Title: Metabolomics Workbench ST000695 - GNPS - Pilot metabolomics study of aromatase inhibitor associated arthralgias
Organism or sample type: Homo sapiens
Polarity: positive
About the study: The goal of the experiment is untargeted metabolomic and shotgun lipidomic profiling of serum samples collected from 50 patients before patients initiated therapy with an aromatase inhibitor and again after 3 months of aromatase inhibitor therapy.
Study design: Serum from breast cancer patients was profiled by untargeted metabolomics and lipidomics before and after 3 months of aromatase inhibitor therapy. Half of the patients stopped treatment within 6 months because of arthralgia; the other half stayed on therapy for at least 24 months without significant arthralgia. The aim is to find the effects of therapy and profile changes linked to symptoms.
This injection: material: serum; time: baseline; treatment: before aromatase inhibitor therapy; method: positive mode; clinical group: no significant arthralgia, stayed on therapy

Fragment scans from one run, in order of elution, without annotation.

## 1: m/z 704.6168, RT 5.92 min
| Ion m/z | RelativeIntensity % |
| ----- | ----- |
| 86.098 | 3 |
| 125.000 | 6 |
| 184.073 | 100 |
| 185.076 | 42 |
| 686.567 | 10 |
| 702.312 | 5 |

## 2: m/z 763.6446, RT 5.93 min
| Ion m/z | RelativeIntensity % |
| ----- | ----- |
| 184.074 | 23 |
| 185.076 | 5 |
| 186.077 | 2 |
| 622.487 | 3 |
| 687.566 | 1 |
| 703.350 | 1 |
| 703.569 | 5 |
| 704.575 | 15 |
| 705.579 | 100 |
| 725.548 | 2 |
| 733.545 | 1 |

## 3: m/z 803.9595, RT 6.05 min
| Ion m/z | RelativeIntensity % |
| ----- | ----- |
| 86.097 | 1 |
| 184.073 | 32 |
| 185.077 | 4 |
| 219.174 | 3 |
| 220.179 | 1 |
| 599.509 | 4 |
| 619.461 | 2 |
| 620.472 | 3 |
| 621.482 | 16 |
| 744.462 | 3 |
| 744.524 | 1 |
| 744.555 | 5 |
| 745.477 | 14 |
| 745.551 | 100 |
| 746.559 | 5 |
| 782.566 | 27 |
| 783.568 | 27 |
| 784.570 | 5 |

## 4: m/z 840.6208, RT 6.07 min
| Ion m/z | RelativeIntensity % |
| ----- | ----- |
| 184.073 | 12 |
| 782.569 | 100 |
| 840.616 | 17 |

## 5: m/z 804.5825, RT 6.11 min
| Ion m/z | RelativeIntensity % |
| ----- | ----- |
| 146.982 | 6 |
| 184.074 | 12 |
| 599.502 | 16 |
| 621.485 | 87 |
| 745.477 | 100 |
| 746.559 | 10 |
| 801.969 | 4 |

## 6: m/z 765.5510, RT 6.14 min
| Ion m/z | RelativeIntensity % |
| ----- | ----- |
| 184.073 | 13 |
| 185.077 | 2 |
| 337.272 | 1 |
| 338.283 | 1 |
| 339.289 | 1 |
| 340.293 | 1 |
| 623.499 | 3 |
| 624.505 | 41 |
| 706.533 | 2 |
| 706.567 | 2 |
| 707.538 | 16 |
| 707.599 | 1 |
| 725.555 | 1 |
| 732.542 | 1 |
| 751.568 | 1 |
| 756.546 | 1 |
| 757.571 | 1 |
| 765.548 | 100 |

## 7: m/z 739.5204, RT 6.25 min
| Ion m/z | RelativeIntensity % |
| ----- | ----- |
| 184.079 | 3 |
| 556.509 | 57 |
| 598.484 | 4 |
| 680.498 | 100 |
| 680.551 | 5 |
| 737.159 | 2 |

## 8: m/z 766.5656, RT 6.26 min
| Ion m/z | RelativeIntensity % |
| ----- | ----- |
| 125.001 | 1 |
| 184.073 | 30 |
| 185.079 | 2 |
| 579.530 | 1 |
| 580.539 | 1 |
| 581.544 | 4 |
| 623.513 | 1 |
| 624.501 | 1 |
| 625.510 | 7 |
| 732.550 | 21 |
| 733.556 | 14 |
| 758.564 | 1 |
| 764.154 | 1 |
| 766.571 | 100 |

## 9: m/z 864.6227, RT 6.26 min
| Ion m/z | RelativeIntensity % |
| ----- | ----- |
| 184.074 | 11 |
| 806.568 | 100 |
| 864.621 | 17 |

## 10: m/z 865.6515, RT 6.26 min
| Ion m/z | RelativeIntensity % |
| ----- | ----- |
| 184.074 | 10 |
| 185.078 | 1 |
| 605.553 | 2 |
| 804.958 | 1 |
| 806.553 | 3 |
| 806.581 | 3 |
| 807.571 | 100 |

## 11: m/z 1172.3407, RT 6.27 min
| Ion m/z | RelativeIntensity % |
| ----- | ----- |
| 184.073 | 19 |
| 717.578 | 6 |
| 718.588 | 10 |
| 719.593 | 6 |
| 745.461 | 7 |
| 758.569 | 65 |
| 759.565 | 6 |
| 770.573 | 12 |
| 780.537 | 23 |
| 780.563 | 20 |
| 781.535 | 7 |
| 782.570 | 100 |
| 783.574 | 20 |
| 804.548 | 88 |
| 805.535 | 9 |
| 805.567 | 7 |
| 806.578 | 19 |
| 1172.332 | 74 |

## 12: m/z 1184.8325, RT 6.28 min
| Ion m/z | RelativeIntensity % |
| ----- | ----- |
| 184.072 | 9 |
| 621.491 | 3 |
| 745.477 | 2 |
| 758.569 | 6 |
| 759.567 | 3 |
| 770.567 | 8 |
| 771.571 | 5 |
| 780.565 | 2 |
| 782.570 | 100 |
| 783.573 | 20 |
| 784.566 | 4 |
| 796.585 | 2 |
| 804.552 | 31 |
| 805.551 | 20 |
| 806.570 | 44 |
| 807.573 | 3 |
| 828.558 | 5 |
| 1184.837 | 16 |

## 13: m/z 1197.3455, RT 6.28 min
| Ion m/z | RelativeIntensity % |
| ----- | ----- |
| 184.073 | 10 |
| 758.558 | 5 |
| 758.586 | 5 |
| 782.566 | 76 |
| 783.580 | 24 |
| 784.585 | 8 |
| 794.563 | 5 |
| 795.580 | 5 |
| 804.525 | 5 |
| 804.547 | 7 |
| 805.559 | 8 |
| 806.566 | 100 |
| 807.562 | 10 |
| 828.557 | 6 |
| 829.560 | 5 |
| 830.558 | 4 |
| 832.578 | 6 |
| 1197.340 | 16 |

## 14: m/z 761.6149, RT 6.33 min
| Ion m/z | RelativeIntensity % |
| ----- | ----- |
| 125.000 | 2 |
| 184.074 | 100 |
| 185.077 | 46 |
| 186.078 | 33 |
| 187.081 | 4 |
| 759.141 | 6 |

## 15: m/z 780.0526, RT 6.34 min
| Ion m/z | RelativeIntensity % |
| ----- | ----- |
| 184.073 | 49 |
| 185.076 | 5 |
| 186.078 | 1 |
| 575.499 | 1 |
| 597.484 | 3 |
| 721.476 | 3 |
| 758.569 | 68 |
| 759.572 | 100 |
| 760.575 | 50 |

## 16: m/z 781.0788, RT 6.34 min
| Ion m/z | RelativeIntensity % |
| ----- | ----- |
| 124.999 | 2 |
| 146.982 | 6 |
| 184.073 | 93 |
| 185.076 | 15 |
| 186.079 | 9 |
| 465.238 | 2 |
| 478.323 | 3 |
| 575.498 | 10 |
| 576.517 | 3 |
| 597.484 | 31 |
| 598.484 | 17 |
| 721.476 | 37 |
| 722.478 | 18 |
| 758.573 | 50 |
| 759.571 | 87 |
| 760.573 | 100 |
| 761.576 | 66 |
| 762.579 | 17 |

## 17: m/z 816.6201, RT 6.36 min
| Ion m/z | RelativeIntensity % |
| ----- | ----- |
| 184.073 | 15 |
| 758.569 | 100 |
| 782.567 | 1 |
| 783.575 | 1 |
| 816.619 | 15 |

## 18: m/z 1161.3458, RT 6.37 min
| Ion m/z | RelativeIntensity % |
| ----- | ----- |
| 184.073 | 12 |
| 721.479 | 1 |
| 722.486 | 1 |
| 758.568 | 85 |
| 759.573 | 16 |
| 760.573 | 3 |
| 772.586 | 3 |
| 780.549 | 8 |
| 781.553 | 8 |
| 782.568 | 100 |
| 783.571 | 13 |
| 804.560 | 3 |
| 805.557 | 4 |
| 806.564 | 17 |
| 807.586 | 1 |
| 1161.339 | 9 |

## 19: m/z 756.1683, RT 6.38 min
| Ion m/z | RelativeIntensity % |
| ----- | ----- |
| 125.001 | 2 |
| 184.073 | 100 |
| 185.075 | 2 |
| 185.083 | 3 |

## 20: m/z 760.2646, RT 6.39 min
| Ion m/z | RelativeIntensity % |
| ----- | ----- |
| 86.098 | 3 |
| 125.000 | 5 |
| 184.073 | 100 |
| 185.076 | 39 |
| 186.078 | 14 |
| 497.343 | 1 |
| 757.129 | 1 |
| 758.130 | 6 |

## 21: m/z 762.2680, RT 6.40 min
| Ion m/z | RelativeIntensity % |
| ----- | ----- |
| 125.001 | 3 |
| 184.073 | 100 |
| 185.076 | 46 |
| 186.078 | 38 |
| 187.081 | 8 |
| 759.572 | 3 |
| 760.134 | 4 |

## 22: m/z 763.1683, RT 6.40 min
| Ion m/z | RelativeIntensity % |
| ----- | ----- |
| 86.098 | 3 |
| 184.073 | 100 |
| 185.077 | 45 |
| 186.077 | 50 |
| 187.081 | 18 |
| 746.589 | 3 |
| 758.562 | 4 |
| 759.577 | 4 |

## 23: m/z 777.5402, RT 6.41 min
| Ion m/z | RelativeIntensity % |
| ----- | ----- |
| 184.073 | 6 |
| 185.076 | 1 |
| 478.330 | 8 |
| 479.342 | 1 |
| 490.293 | 2 |
| 502.330 | 12 |
| 575.501 | 5 |
| 613.464 | 1 |
| 637.418 | 2 |
| 640.271 | 1 |
| 649.419 | 3 |
| 649.922 | 2 |
| 664.286 | 1 |
| 737.443 | 5 |
| 758.563 | 17 |
| 759.565 | 2 |
| 760.554 | 1 |
| 777.543 | 100 |

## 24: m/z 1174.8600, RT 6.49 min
| Ion m/z | RelativeIntensity % |
| ----- | ----- |
| 184.073 | 18 |
| 746.570 | 16 |
| 747.570 | 11 |
| 758.570 | 64 |
| 759.570 | 21 |
| 760.572 | 4 |
| 780.551 | 12 |
| 781.558 | 8 |
| 782.568 | 33 |
| 783.571 | 16 |
| 784.584 | 100 |
| 785.588 | 33 |
| 806.569 | 28 |
| 807.574 | 16 |
| 808.585 | 44 |
| 809.591 | 12 |
| 832.588 | 4 |
| 1174.854 | 24 |

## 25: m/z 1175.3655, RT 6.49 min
| Ion m/z | RelativeIntensity % |
| ----- | ----- |
| 184.074 | 13 |
| 746.569 | 5 |
| 747.568 | 3 |
| 758.568 | 63 |
| 759.572 | 15 |
| 760.570 | 3 |
| 780.550 | 3 |
| 781.553 | 3 |
| 782.568 | 21 |
| 783.572 | 7 |
| 784.585 | 100 |
| 785.588 | 23 |
| 786.590 | 5 |
| 806.566 | 7 |
| 807.570 | 6 |
| 808.580 | 66 |
| 809.587 | 11 |
| 1175.354 | 7 |

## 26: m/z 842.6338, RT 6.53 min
| Ion m/z | RelativeIntensity % |
| ----- | ----- |
| 184.074 | 12 |
| 784.586 | 100 |
| 842.638 | 16 |

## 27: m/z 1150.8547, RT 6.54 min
| Ion m/z | RelativeIntensity % |
| ----- | ----- |
| 184.074 | 12 |
| 731.604 | 4 |
| 732.620 | 4 |
| 733.560 | 1 |
| 733.617 | 1 |
| 758.570 | 100 |
| 759.575 | 49 |
| 760.576 | 4 |
| 784.586 | 55 |
| 785.587 | 26 |
| 786.593 | 3 |

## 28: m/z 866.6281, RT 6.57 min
| Ion m/z | RelativeIntensity % |
| ----- | ----- |
| 184.073 | 11 |
| 808.584 | 100 |
| 866.632 | 19 |

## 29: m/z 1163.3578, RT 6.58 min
| Ion m/z | RelativeIntensity % |
| ----- | ----- |
| 184.074 | 8 |
| 731.614 | 2 |
| 732.606 | 3 |
| 758.568 | 46 |
| 759.575 | 7 |
| 782.573 | 2 |
| 784.584 | 100 |
| 785.584 | 13 |
| 808.571 | 1 |
| 1163.365 | 4 |

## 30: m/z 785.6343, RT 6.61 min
| Ion m/z | RelativeIntensity % |
| ----- | ----- |
| 86.098 | 3 |
| 125.000 | 8 |
| 184.073 | 100 |
| 184.961 | 2 |
| 185.076 | 43 |
| 496.341 | 2 |
| 497.343 | 2 |
| 602.523 | 2 |
| 783.066 | 18 |

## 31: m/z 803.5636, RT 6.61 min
| Ion m/z | RelativeIntensity % |
| ----- | ----- |
| 184.074 | 23 |
| 185.077 | 5 |
| 478.326 | 6 |
| 502.328 | 5 |
| 528.346 | 5 |
| 601.517 | 5 |
| 602.525 | 2 |
| 675.440 | 3 |
| 758.564 | 3 |
| 763.467 | 4 |
| 766.577 | 3 |
| 782.569 | 2 |
| 784.590 | 24 |
| 785.591 | 23 |
| 786.588 | 3 |
| 796.614 | 2 |
| 797.573 | 3 |
| 803.560 | 100 |

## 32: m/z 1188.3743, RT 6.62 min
| Ion m/z | RelativeIntensity % |
| ----- | ----- |
| 184.074 | 9 |
| 758.567 | 4 |
| 766.575 | 5 |
| 767.574 | 2 |
| 772.583 | 11 |
| 773.588 | 8 |
| 774.585 | 2 |
| 782.571 | 2 |
| 784.582 | 100 |
| 785.587 | 30 |
| 786.593 | 8 |
| 792.582 | 5 |
| 796.579 | 2 |
| 806.570 | 8 |
| 807.569 | 8 |
| 808.582 | 44 |
| 809.587 | 7 |
| 810.593 | 3 |

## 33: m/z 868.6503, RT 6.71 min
| Ion m/z | RelativeIntensity % |
| ----- | ----- |
| 184.073 | 10 |
| 810.601 | 100 |
| 868.649 | 19 |

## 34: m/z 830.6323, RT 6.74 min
| Ion m/z | RelativeIntensity % |
| ----- | ----- |
| 184.073 | 13 |
| 647.496 | 2 |
| 771.482 | 3 |
| 772.582 | 100 |

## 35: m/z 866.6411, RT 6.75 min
| Ion m/z | RelativeIntensity % |
| ----- | ----- |
| 184.074 | 14 |
| 464.341 | 2 |
| 768.659 | 1 |
| 784.572 | 2 |
| 807.497 | 4 |
| 808.584 | 100 |
| 808.657 | 1 |
| 866.633 | 26 |

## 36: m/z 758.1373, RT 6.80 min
| Ion m/z | RelativeIntensity % |
| ----- | ----- |
| 86.097 | 1 |
| 125.000 | 2 |
| 184.073 | 100 |
| 185.076 | 4 |
| 739.609 | 1 |

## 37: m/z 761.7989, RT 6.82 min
| Ion m/z | RelativeIntensity % |
| ----- | ----- |
| 86.098 | 4 |
| 125.000 | 9 |
| 166.063 | 1 |
| 184.073 | 100 |
| 184.849 | 2 |
| 184.962 | 7 |
| 185.076 | 39 |
| 185.929 | 2 |
| 186.799 | 1 |
| 186.928 | 1 |
| 187.103 | 2 |
| 479.331 | 1 |
| 496.339 | 3 |
| 497.343 | 4 |
| 505.347 | 2 |
| 578.521 | 3 |
| 759.144 | 20 |
| 759.682 | 1 |

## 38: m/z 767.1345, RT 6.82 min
| Ion m/z | RelativeIntensity % |
| ----- | ----- |
| 125.001 | 4 |
| 184.074 | 100 |
| 185.075 | 9 |
| 479.338 | 2 |
| 496.354 | 2 |
| 526.328 | 2 |
| 625.522 | 12 |
| 626.521 | 20 |
| 708.506 | 6 |
| 756.562 | 3 |
| 757.619 | 3 |
| 757.643 | 2 |
| 758.561 | 4 |
| 760.586 | 13 |
| 760.615 | 2 |
| 761.586 | 22 |
| 764.107 | 3 |
| 765.105 | 2 |

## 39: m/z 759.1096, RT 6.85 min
| Ion m/z | RelativeIntensity % |
| ----- | ----- |
| 86.097 | 1 |
| 125.000 | 2 |
| 184.074 | 100 |
| 185.077 | 10 |

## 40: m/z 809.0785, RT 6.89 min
| Ion m/z | RelativeIntensity % |
| ----- | ----- |
| 184.073 | 100 |
| 185.076 | 4 |
| 603.528 | 2 |
| 625.516 | 9 |
| 626.521 | 4 |
| 749.508 | 11 |
| 750.509 | 6 |
| 760.581 | 12 |
| 761.588 | 10 |
| 782.559 | 11 |
| 783.578 | 9 |
| 786.599 | 6 |
| 787.604 | 7 |
| 788.609 | 10 |
| 789.610 | 6 |
| 790.617 | 2 |
| 791.632 | 2 |
| 809.080 | 8 |

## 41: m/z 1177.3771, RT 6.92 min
| Ion m/z | RelativeIntensity % |
| ----- | ----- |
| 184.074 | 26 |
| 748.589 | 13 |
| 758.561 | 14 |
| 760.581 | 100 |
| 761.585 | 32 |
| 762.584 | 14 |
| 782.567 | 39 |
| 783.570 | 13 |
| 784.581 | 28 |
| 784.631 | 9 |
| 786.604 | 83 |
| 787.612 | 17 |
| 808.575 | 24 |
| 810.599 | 83 |
| 811.610 | 19 |
| 812.605 | 14 |
| 834.605 | 20 |
| 1177.374 | 30 |

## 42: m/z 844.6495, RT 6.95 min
| Ion m/z | RelativeIntensity % |
| ----- | ----- |
| 184.073 | 12 |
| 786.599 | 100 |
| 844.646 | 21 |

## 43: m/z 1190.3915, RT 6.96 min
| Ion m/z | RelativeIntensity % |
| ----- | ----- |
| 184.073 | 15 |
| 749.503 | 4 |
| 760.580 | 39 |
| 761.587 | 8 |
| 772.601 | 4 |
| 774.599 | 9 |
| 783.566 | 4 |
| 784.578 | 5 |
| 786.598 | 100 |
| 787.604 | 23 |
| 808.580 | 73 |
| 809.586 | 9 |
| 810.595 | 66 |
| 811.601 | 19 |
| 812.595 | 4 |
| 833.585 | 4 |
| 834.598 | 5 |
| 1190.381 | 25 |

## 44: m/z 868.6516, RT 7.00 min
| Ion m/z | RelativeIntensity % |
| ----- | ----- |
| 184.073 | 11 |
| 810.602 | 100 |
| 868.654 | 17 |

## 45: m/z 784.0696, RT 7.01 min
| Ion m/z | RelativeIntensity % |
| ----- | ----- |
| 86.098 | 1 |
| 124.999 | 2 |
| 184.073 | 100 |
| 185.077 | 5 |
| 760.587 | 2 |
| 761.589 | 3 |
| 762.586 | 4 |
| 763.597 | 3 |
| 765.636 | 1 |
| 780.544 | 1 |

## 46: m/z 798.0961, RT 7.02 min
| Ion m/z | RelativeIntensity % |
| ----- | ----- |
| 184.074 | 74 |
| 185.077 | 8 |
| 502.330 | 3 |
| 603.536 | 3 |
| 604.537 | 2 |
| 625.515 | 11 |
| 626.520 | 7 |
| 627.527 | 2 |
| 749.510 | 15 |
| 750.513 | 10 |
| 768.567 | 3 |
| 786.599 | 100 |
| 787.602 | 86 |
| 788.590 | 3 |
| 788.618 | 5 |
| 789.611 | 6 |
| 790.616 | 4 |
| 798.090 | 21 |

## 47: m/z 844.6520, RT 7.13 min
| Ion m/z | RelativeIntensity % |
| ----- | ----- |
| 184.073 | 10 |
| 786.599 | 100 |
| 844.652 | 16 |

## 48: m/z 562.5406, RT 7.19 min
| Ion m/z | RelativeIntensity % |
| ----- | ----- |
| 89.060 | 4 |
| 107.069 | 1 |
| 133.086 | 4 |
| 151.098 | 1 |
| 159.082 | 1 |
| 177.114 | 2 |
| 195.123 | 30 |
| 201.088 | 1 |
| 252.270 | 2 |
| 264.269 | 11 |
| 270.279 | 2 |
| 282.280 | 4 |
| 363.311 | 4 |
| 377.330 | 3 |
| 517.462 | 9 |
| 527.450 | 7 |
| 560.749 | 1 |
| 562.541 | 100 |

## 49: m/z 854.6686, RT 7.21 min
| Ion m/z | RelativeIntensity % |
| ----- | ----- |
| 184.074 | 12 |
| 796.619 | 100 |

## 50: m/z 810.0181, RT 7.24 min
| Ion m/z | RelativeIntensity % |
| ----- | ----- |
| 125.000 | 2 |
| 184.073 | 100 |
| 185.074 | 2 |
| 626.505 | 4 |
| 626.527 | 2 |
| 749.508 | 2 |
| 750.517 | 4 |
| 750.581 | 2 |
| 775.534 | 2 |
| 785.655 | 1 |
| 786.588 | 2 |
| 787.605 | 4 |
| 788.608 | 4 |
| 789.628 | 3 |
| 791.636 | 3 |
| 807.617 | 2 |
| 807.641 | 2 |
| 808.001 | 3 |

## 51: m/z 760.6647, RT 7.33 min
| Ion m/z | RelativeIntensity % |
| ----- | ----- |
| 86.097 | 1 |
| 124.999 | 3 |
| 184.073 | 100 |
| 185.076 | 20 |
| 742.628 | 5 |
| 758.195 | 4 |

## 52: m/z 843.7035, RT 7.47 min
| Ion m/z | RelativeIntensity % |
| ----- | ----- |
| 184.073 | 20 |
| 785.650 | 100 |
| 843.700 | 19 |

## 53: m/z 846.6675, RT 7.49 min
| Ion m/z | RelativeIntensity % |
| ----- | ----- |
| 184.074 | 11 |
| 788.615 | 100 |
| 846.663 | 19 |

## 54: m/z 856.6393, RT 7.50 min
| Ion m/z | RelativeIntensity % |
| ----- | ----- |
| 184.074 | 12 |
| 797.618 | 1 |
| 798.632 | 15 |
| 856.643 | 100 |

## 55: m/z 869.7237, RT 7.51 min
| Ion m/z | RelativeIntensity % |
| ----- | ----- |
| 184.074 | 16 |
| 811.595 | 6 |
| 811.668 | 100 |
| 869.720 | 15 |

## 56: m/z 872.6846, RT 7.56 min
| Ion m/z | RelativeIntensity % |
| ----- | ----- |
| 184.074 | 10 |
| 814.633 | 100 |
| 872.673 | 30 |

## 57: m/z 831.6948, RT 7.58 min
| Ion m/z | RelativeIntensity % |
| ----- | ----- |
| 184.073 | 29 |
| 773.650 | 50 |
| 813.690 | 1 |
| 831.694 | 100 |

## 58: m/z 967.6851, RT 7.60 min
| Ion m/z | RelativeIntensity % |
| ----- | ----- |
| 184.073 | 15 |
| 755.638 | 1 |
| 773.651 | 100 |
| 967.679 | 23 |

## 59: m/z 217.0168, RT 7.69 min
| Ion m/z | RelativeIntensity % |
| ----- | ----- |
| 55.056 | 2 |
| 83.051 | 4 |
| 98.974 | 2 |
| 100.943 | 1 |
| 101.060 | 1 |
| 111.046 | 4 |
| 115.966 | 2 |
| 127.076 | 2 |
| 129.067 | 1 |
| 133.973 | 4 |
| 155.071 | 9 |
| 157.021 | 2 |
| 173.081 | 10 |
| 174.973 | 1 |
| 175.984 | 5 |
| 175.996 | 1 |
| 199.101 | 1 |
| 217.019 | 100 |

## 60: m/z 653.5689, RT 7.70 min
| Ion m/z | RelativeIntensity % |
| ----- | ----- |
| 59.063 | 100 |
| 60.063 | 40 |
| 556.437 | 36 |

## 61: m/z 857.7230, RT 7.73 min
| Ion m/z | RelativeIntensity % |
| ----- | ----- |
| 116.968 | 2 |
| 184.073 | 18 |
| 195.036 | 27 |
| 781.656 | 1 |
| 799.666 | 100 |

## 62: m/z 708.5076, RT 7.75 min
| Ion m/z | RelativeIntensity % |
| ----- | ----- |
| 439.196 | 1 |
| 495.269 | 27 |
| 551.325 | 26 |
| 607.361 | 1 |
| 607.390 | 38 |
| 607.420 | 2 |
| 663.452 | 67 |
| 667.245 | 37 |
| 708.509 | 100 |

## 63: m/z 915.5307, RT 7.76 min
| Ion m/z | RelativeIntensity % |
| ----- | ----- |
| 59.063 | 3 |
| 184.073 | 2 |
| 195.035 | 9 |
| 253.089 | 31 |
| 619.368 | 1 |
| 721.503 | 100 |
| 818.639 | 4 |
| 825.644 | 2 |
| 836.705 | 1 |
| 855.571 | 4 |
| 857.466 | 4 |
| 857.650 | 3 |
| 915.537 | 9 |

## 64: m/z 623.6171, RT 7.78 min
| Ion m/z | RelativeIntensity % |
| ----- | ----- |
| 59.064 | 12 |
| 59.077 | 8 |
| 195.037 | 9 |
| 282.266 | 2 |
| 310.309 | 2 |
| 565.570 | 12 |
| 623.617 | 100 |

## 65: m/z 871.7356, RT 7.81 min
| Ion m/z | RelativeIntensity % |
| ----- | ----- |
| 184.074 | 17 |
| 813.683 | 100 |
| 871.735 | 12 |

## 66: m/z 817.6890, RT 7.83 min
| Ion m/z | RelativeIntensity % |
| ----- | ----- |
| 184.074 | 14 |
| 185.078 | 4 |
| 186.078 | 5 |
| 187.081 | 1 |
| 750.580 | 1 |
| 758.566 | 1 |
| 759.576 | 18 |
| 798.634 | 1 |
| 799.662 | 1 |
| 799.693 | 1 |
| 800.674 | 1 |
| 809.651 | 1 |
| 813.675 | 2 |
| 813.699 | 1 |
| 817.693 | 100 |

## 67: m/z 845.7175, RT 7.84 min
| Ion m/z | RelativeIntensity % |
| ----- | ----- |
| 184.074 | 18 |
| 787.590 | 2 |
| 787.667 | 100 |
| 845.719 | 14 |

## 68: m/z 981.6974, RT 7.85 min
| Ion m/z | RelativeIntensity % |
| ----- | ----- |
| 184.074 | 13 |
| 787.599 | 2 |
| 787.668 | 100 |
| 981.693 | 19 |

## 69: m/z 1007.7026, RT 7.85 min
| Ion m/z | RelativeIntensity % |
| ----- | ----- |
| 184.074 | 13 |
| 813.683 | 100 |
| 1007.712 | 20 |

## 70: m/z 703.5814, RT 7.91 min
| Ion m/z | RelativeIntensity % |
| ----- | ----- |
| 59.063 | 3 |
| 125.000 | 2 |
| 165.094 | 1 |
| 184.073 | 31 |
| 429.373 | 11 |
| 445.368 | 1 |
| 488.434 | 1 |
| 645.589 | 1 |
| 685.535 | 1 |
| 701.309 | 2 |
| 703.576 | 100 |

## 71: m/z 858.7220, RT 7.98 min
| Ion m/z | RelativeIntensity % |
| ----- | ----- |
| 184.072 | 14 |
| 195.034 | 3 |
| 775.548 | 1 |
| 799.516 | 3 |
| 800.652 | 100 |
| 813.682 | 2 |
| 850.670 | 3 |
| 850.705 | 1 |

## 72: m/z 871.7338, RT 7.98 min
| Ion m/z | RelativeIntensity % |
| ----- | ----- |
| 184.073 | 18 |
| 813.683 | 100 |
| 871.734 | 13 |

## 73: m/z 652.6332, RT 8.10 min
| Ion m/z | RelativeIntensity % |
| ----- | ----- |
| 59.063 | 14 |
| 339.290 | 3 |
| 353.279 | 3 |
| 355.284 | 6 |
| 355.310 | 1 |
| 379.286 | 1 |
| 407.312 | 6 |
| 409.335 | 1 |
| 547.465 | 6 |
| 547.491 | 2 |
| 576.563 | 3 |
| 576.589 | 2 |
| 603.526 | 2 |
| 603.564 | 1 |
| 617.617 | 1 |
| 634.612 | 8 |
| 635.367 | 1 |
| 652.633 | 100 |

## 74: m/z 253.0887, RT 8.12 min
| Ion m/z | RelativeIntensity % |
| ----- | ----- |
| 59.063 | 40 |
| 88.936 | 2 |
| 114.952 | 2 |
| 116.969 | 66 |
| 134.979 | 5 |
| 152.989 | 2 |
| 195.037 | 100 |
